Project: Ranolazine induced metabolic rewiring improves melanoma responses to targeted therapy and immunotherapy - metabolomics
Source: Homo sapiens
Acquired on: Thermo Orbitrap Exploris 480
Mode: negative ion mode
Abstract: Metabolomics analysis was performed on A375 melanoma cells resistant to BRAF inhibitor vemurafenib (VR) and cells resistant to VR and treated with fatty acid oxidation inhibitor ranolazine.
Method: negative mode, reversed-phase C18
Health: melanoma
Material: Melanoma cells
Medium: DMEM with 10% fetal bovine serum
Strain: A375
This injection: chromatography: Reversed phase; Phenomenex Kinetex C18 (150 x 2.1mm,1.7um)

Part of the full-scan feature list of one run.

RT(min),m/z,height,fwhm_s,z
4.18,94.981,4.2e5,11,-
4.18,227.401,5.7e4,1,-
4.19,162.893,5.0e5,15,-
4.19,160.893,3.2e5,2,-
4.19,156.895,3.0e5,16,-
4.19,161.894,2.1e5,6,-
4.19,143.108,2.0e5,8,-
4.20,109.041,2.0e5,7,-
4.21,159.894,3.2e5,14,-
4.22,106.041,4.6e5,8,-
4.22,158.893,1.9e5,6,-
4.23,112.986,2.1e5,3,-
4.23,121.030,2.0e5,4,-
4.23,143.108,1.6e5,2,-
4.23,227.399,5.9e4,4,-
4.24,74.025,2.2e5,25,-
4.25,89.024,5.2e5,5,-
4.25,160.893,3.5e5,2,-
4.25,134.895,2.5e5,21,-
4.25,129.019,6.6e4,8,-
4.27,143.108,1.7e5,4,-
4.28,159.894,3.5e5,6,-
4.28,161.894,2.2e5,6,-
4.28,112.986,1.8e5,7,-
4.28,74.025,2.3e5,2,-
4.28,158.893,1.9e5,11,-
4.28,95.025,1.5e5,51,-
4.28,227.400,5.4e4,4,-
4.29,160.893,3.4e5,2,-
4.29,91.030,1.1e5,15,-
4.29,113.024,9.1e4,2,-
4.30,89.024,5.2e5,2,-
4.31,87.009,2.0e5,7,-
4.32,127.040,7.5e4,3,-
4.32,74.025,2.5e5,3,-
4.33,160.893,3.2e5,2,-
4.33,161.046,1.6e5,2,-
4.33,113.024,8.3e4,2,-
4.34,106.041,2.6e5,2,-
4.34,86.025,1.8e5,16,-
4.35,162.893,4.7e5,6,-
4.35,98.025,2.1e5,11,-
4.35,75.009,1.9e5,2,-
4.35,87.009,1.7e5,2,-
4.36,106.041,2.8e5,3,-
4.36,87.009,1.9e5,1,-
4.37,160.893,3.2e5,2,-
4.37,127.040,7.3e4,2,-
4.37,94.981,3.3e5,7,-
4.37,75.009,2.3e5,2,-
4.37,113.024,9.4e4,2,-
4.38,74.025,2.6e5,2,-
4.38,115.040,2.1e5,5,-
4.40,87.009,2.0e5,2,-
4.40,89.024,5.5e5,10,-
4.40,98.025,2.4e5,2,-
4.40,106.041,2.3e5,2,-
4.40,86.025,1.9e5,6,-
4.40,143.108,1.8e5,8,-
4.40,161.894,1.8e5,4,-
4.40,127.040,7.2e4,4,-
4.42,115.040,2.0e5,3,-
4.42,87.009,1.9e5,2,-
4.42,68.014,3.4e5,24,-
4.42,160.893,3.0e5,5,-
4.42,75.009,2.4e5,3,-
4.42,121.030,2.2e5,8,-
4.42,161.046,1.8e5,18,-
4.43,74.025,2.8e5,2,-
4.44,162.893,4.2e5,6,-
4.44,159.894,2.9e5,7,-
4.44,113.024,9.5e4,7,-
4.44,106.041,2.2e5,6,-
4.44,98.025,2.1e5,2,-
4.44,129.019,6.9e4,13,-
4.45,127.001,3.6e5,4,-
4.46,158.893,1.5e5,3,-
4.47,115.040,2.0e5,3,-
4.48,160.893,2.8e5,8,-
4.48,161.894,1.7e5,9,-
4.49,87.009,1.9e5,6,-
4.50,115.040,1.9e5,1,-
4.50,103.004,1.3e5,16,-
4.51,112.986,1.6e5,13,-
4.51,89.024,5.5e5,7,-
4.52,121.030,2.3e5,8,-
4.52,98.025,2.3e5,5,-
4.52,113.024,9.9e4,11,-
4.53,115.040,2.2e5,5,-
4.53,106.041,1.7e5,2,-
4.54,127.040,7.4e4,6,-
4.55,162.893,4.0e5,1,-
4.55,87.009,2.0e5,1,-
4.55,86.025,1.9e5,7,-
4.55,158.893,1.5e5,8,-
4.55,74.025,2.9e5,7,-
4.55,134.895,2.1e5,2,-
4.55,97.041,2.0e5,29,-
4.56,98.025,2.5e5,2,-
4.56,127.040,7.0e4,2,-
4.57,106.041,1.7e5,4,-
4.58,162.893,3.7e5,19,-
4.58,143.108,1.9e5,8,-
4.59,141.017,5.4e5,2,-
4.59,134.895,1.8e5,2,-
4.60,160.893,2.3e5,3,-
4.60,115.040,2.2e5,1,-
4.60,143.108,1.7e5,2,-
4.61,87.009,2.0e5,4,-
4.61,86.025,1.9e5,2,-
4.61,103.004,1.4e5,7,-
4.61,127.040,7.7e4,4,-
4.64,115.051,3.2e5,40,-
4.64,113.036,1.4e5,25,-
4.64,91.030,6.4e4,2,-
4.65,159.894,2.1e5,2,-
4.65,115.040,1.9e5,3,-
4.66,121.030,2.1e5,1,-
4.66,99.020,1.6e5,35,-
4.67,91.030,5.9e4,1,-
4.69,68.014,3.5e5,11,-
4.69,121.030,2.4e5,5,-
4.69,109.041,1.6e5,2,1
4.71,85.004,1.3e5,21,-
4.72,127.040,7.6e4,5,-
4.74,115.051,3.0e5,5,-
4.74,171.103,1.6e5,3,-
4.75,145.963,1.5e5,4,-
4.75,89.024,5.5e5,14,-
4.76,159.894,1.7e5,1,-
4.76,112.986,1.5e5,14,-
4.76,121.030,2.3e5,2,-
4.76,134.895,2.1e5,23,-
4.77,103.004,1.5e5,13,-
4.78,115.051,2.9e5,2,-
4.78,68.014,2.9e5,2,-
4.79,121.030,2.1e5,2,-
4.79,85.004,1.3e5,8,-
4.79,161.046,1.8e5,18,-
4.79,159.894,1.7e5,4,-
4.79,69.009,1.1e5,28,-
4.79,127.040,6.6e4,1,-
4.80,68.014,2.9e5,1,-
4.81,145.963,1.4e5,2,-
4.82,127.040,7.1e4,2,-
4.82,68.014,3.1e5,4,-
4.82,160.893,1.8e5,2,-
4.83,121.030,2.3e5,3,-
4.83,73.030,1.2e5,20,-
4.84,145.963,1.9e5,5,-
4.85,160.893,1.7e5,3,-
4.85,171.103,1.6e5,6,-
4.86,106.041,1.3e5,10,-
4.87,68.014,3.3e5,1,-
4.87,115.051,3.1e5,7,-
4.89,162.893,2.4e5,1,-
4.89,115.040,2.1e5,16,-
4.89,121.030,2.1e5,1,-
4.89,85.030,8.4e4,43,-
4.91,160.893,1.6e5,5,-
4.91,103.004,1.6e5,1,-
4.91,113.024,9.0e4,14,-
4.92,68.014,2.9e5,1,-
4.92,113.024,8.8e4,1,-
4.93,121.030,2.3e5,4,-
4.94,162.893,2.2e5,2,-
4.95,127.040,7.9e4,8,-
4.95,145.963,1.8e5,3,-
4.96,68.014,3.0e5,3,-
4.96,162.893,2.3e5,1,-
4.98,89.024,5.4e5,11,-
